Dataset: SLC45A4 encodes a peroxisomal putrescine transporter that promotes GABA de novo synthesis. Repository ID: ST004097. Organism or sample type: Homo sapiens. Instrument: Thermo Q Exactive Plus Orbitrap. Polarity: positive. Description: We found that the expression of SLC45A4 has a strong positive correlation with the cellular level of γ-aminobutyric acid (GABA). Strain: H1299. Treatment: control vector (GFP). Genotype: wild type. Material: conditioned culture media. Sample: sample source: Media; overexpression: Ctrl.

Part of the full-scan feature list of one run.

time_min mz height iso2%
6.20 500.992 1.9e6 -
6.20 497.968 1.8e6 -
6.20 608.991 1.7e6 -
6.20 661.974 1.2e6 -
6.20 649.993 1.2e6 -
6.20 644.933 1.1e6 -
6.20 591.952 1.1e6 -
6.20 704.954 1.0e6 -
6.20 726.937 8.4e5 -
6.20 664.999 8.3e5 -
6.20 390.994 6.8e5 -
6.20 496.959 6.8e5 -
6.20 690.995 6.8e5 -
6.20 685.935 6.5e5 -
6.20 305.157 6.3e5 -
6.20 297.989 6.2e5 -
6.20 603.932 5.5e5 -
6.20 890.942 4.7e5 -
6.20 825.979 4.6e5 -
6.20 767.937 4.6e5 -
6.20 129.957 4.3e5 -
6.20 578.961 4.3e5 -
6.20 508.991 4.2e5 -
6.20 706.933 4.2e5 -
6.20 837.960 4.2e5 -
6.20 568.978 3.9e5 -
6.20 688.960 3.9e5 -
6.20 334.984 3.8e5 -
6.20 521.929 3.7e5 -
6.20 878.962 3.0e5 -
6.20 551.939 3.0e5 -
6.21 228.022 2.0e6 -
6.21 509.948 1.1e6 -
6.21 714.956 7.4e5 -
6.21 606.957 5.3e5 -
6.21 950.962 4.8e5 -
6.21 747.001 4.4e5 -
6.21 868.958 4.3e5 -
6.21 650.495 3.3e5 -
6.21 592.454 3.2e5 -
6.21 215.986 3.1e5 -
6.21 278.944 5.8e5 -
6.22 562.930 1.1e6 -
6.22 212.972 5.7e5 -
6.22 633.454 3.3e5 -
6.22 510.450 3.0e5 -
6.22 622.952 1.5e6 -
6.22 518.967 1.4e6 -
6.22 458.945 9.4e5 -
6.22 255.986 7.9e5 -
6.22 539.471 5.3e5 -
6.22 468.947 4.1e5 -
6.23 434.984 1.3e6 -
6.23 480.927 1.0e6 -
6.23 187.078 5.3e5 -
6.23 600.970 4.6e5 -
6.23 269.141 4.1e5 -
6.23 332.952 1.5e6 -
6.23 457.970 7.4e5 -
6.23 436.964 5.3e5 -
6.23 376.967 3.9e5 -
6.23 337.990 2.9e5 -
6.24 624.931 5.0e5 -
6.24 526.964 3.9e5 -
6.25 104.959 7.6e5 -
6.25 250.949 3.9e6 -
6.25 376.942 1.7e6 -
6.25 398.924 9.2e5 -
6.25 788.936 3.6e5 -
6.25 446.956 3.0e5 -
6.26 294.939 1.1e6 -
6.26 316.921 1.1e6 -
6.26 460.925 4.4e5 -
6.26 187.075 4.0e5 -
6.26 378.922 3.9e5 -
6.26 269.135 3.0e5 -
6.27 128.954 2.9e7 -
6.27 282.950 7.5e5 -
6.27 280.954 1.9e6 -
6.27 133.983 1.2e6 -
6.27 261.131 9.8e5 -
6.28 273.167 4.0e5 -
6.28 184.889 3.3e5 -
6.29 272.957 5.2e5 -
6.29 173.079 2.9e6 -
6.30 210.957 2.1e6 -
6.30 215.126 1.1e6 -
6.30 139.012 3.3e5 -
6.31 217.105 2.5e6 21
6.31 168.946 1.3e6 -
6.31 296.918 6.2e5 -
6.31 318.900 5.2e5 -
6.31 274.910 4.9e5 -
6.31 201.073 4.6e5 -
6.31 241.973 3.5e5 -
6.31 215.089 3.3e5 -
6.32 203.223 2.0e6 -
6.33 146.165 1.3e7 -
6.33 152.203 4.2e6 -
6.33 234.918 1.4e6 -
6.33 151.197 8.5e5 -
6.33 239.978 7.5e5 -
6.33 380.901 3.7e5 -
6.33 245.100 3.1e5 -
6.34 150.179 9.8e5 -
6.34 129.139 7.4e5 -
6.35 147.169 9.9e5 -
6.35 153.206 3.4e5 -
6.37 112.113 3.1e5 -
6.56 162.907 4.4e5 -
6.57 176.140 5.5e5 -
6.59 132.077 1.2e6 -
6.60 86.061 3.1e5 -
6.61 132.066 3.3e6 -
6.63 90.056 3.3e5 -
6.72 176.997 3.8e5 -
6.77 175.001 9.6e5 -
6.77 200.005 5.3e5 -
6.78 202.994 4.2e5 -
6.79 199.001 7.5e6 -
6.80 200.997 2.9e6 -
6.80 151.109 8.7e5 -
6.80 222.055 4.6e5 -
6.83 162.113 5.6e5 -
6.83 379.253 3.3e5 -
6.87 165.051 8.0e5 -
6.88 200.023 6.7e5 -
6.88 181.029 3.5e6 -
6.88 114.103 4.1e5 -
6.92 571.933 6.4e6 4
6.92 554.906 5.1e6 4
6.92 537.879 1.2e6 4
6.92 569.938 1.2e6 -
6.92 552.911 9.3e5 -
6.92 578.906 7.1e5 -
6.92 588.959 4.2e5 -
6.92 139.988 3.7e5 -
6.92 129.066 3.0e5 -
6.93 140.002 5.7e5 -
6.93 378.249 1.7e6 -
6.93 361.222 1.1e6 -
6.93 241.050 6.1e5 -
6.94 194.118 5.0e5 -
6.97 383.204 1.7e6 -
6.98 102.056 2.9e5 -
7.03 120.066 1.2e6 -
7.30 365.106 7.3e5 -
7.30 360.151 3.4e5 -
7.44 131.118 3.4e5 -
7.46 166.054 3.0e5 -
7.51 169.059 5.4e6 -
7.53 101.071 1.5e6 -
7.54 147.077 7.1e7 -
7.54 130.050 2.3e7 1
7.54 84.045 5.1e6 -
7.54 191.041 1.2e6 -
7.54 171.077 1.1e6 -
7.54 148.074 5.5e5 -
7.55 185.033 3.1e5 -
7.56 149.081 4.5e5 -
7.56 170.062 3.0e5 -
7.60 419.276 4.6e5 -
7.70 106.050 5.6e5 -
7.87 133.061 2.7e6 -
7.87 177.025 3.3e5 -
8.16 181.994 4.0e5 -
8.35 152.203 9.3e5 -
8.42 156.077 5.7e5 -
8.43 225.149 3.0e5 -
8.49 128.954 3.1e5 -
8.55 152.203 1.2e6 -
8.56 146.165 3.3e6 -
8.57 157.134 2.3e6 -
8.76 176.140 4.8e5 -
8.77 130.050 9.1e5 -
8.77 84.045 5.1e5 -
8.77 148.061 6.9e6 1
8.78 192.025 3.0e5 -
8.78 102.056 3.0e5 -
8.86 162.907 3.6e5 -
8.95 134.045 3.4e5 -
9.40 257.100 3.3e5 -
9.56 183.965 3.3e5 -
9.57 142.939 1.1e6 -
9.57 262.888 5.9e5 -
9.57 343.154 3.9e5 -
9.57 257.933 3.9e5 -
9.57 277.128 3.0e5 -
9.70 383.204 1.4e6 -
9.89 384.208 3.0e5 -
10.12 241.031 4.2e5 -
10.76 146.165 9.9e5 -
10.76 152.203 3.3e5 -
10.76 182.136 3.2e5 -
10.80 117.104 4.4e5 -
10.84 180.136 9.6e5 -
10.87 181.139 2.1e7 -
10.87 175.119 2.3e6 -
10.87 132.115 1.9e6 -
10.87 203.121 7.6e5 -
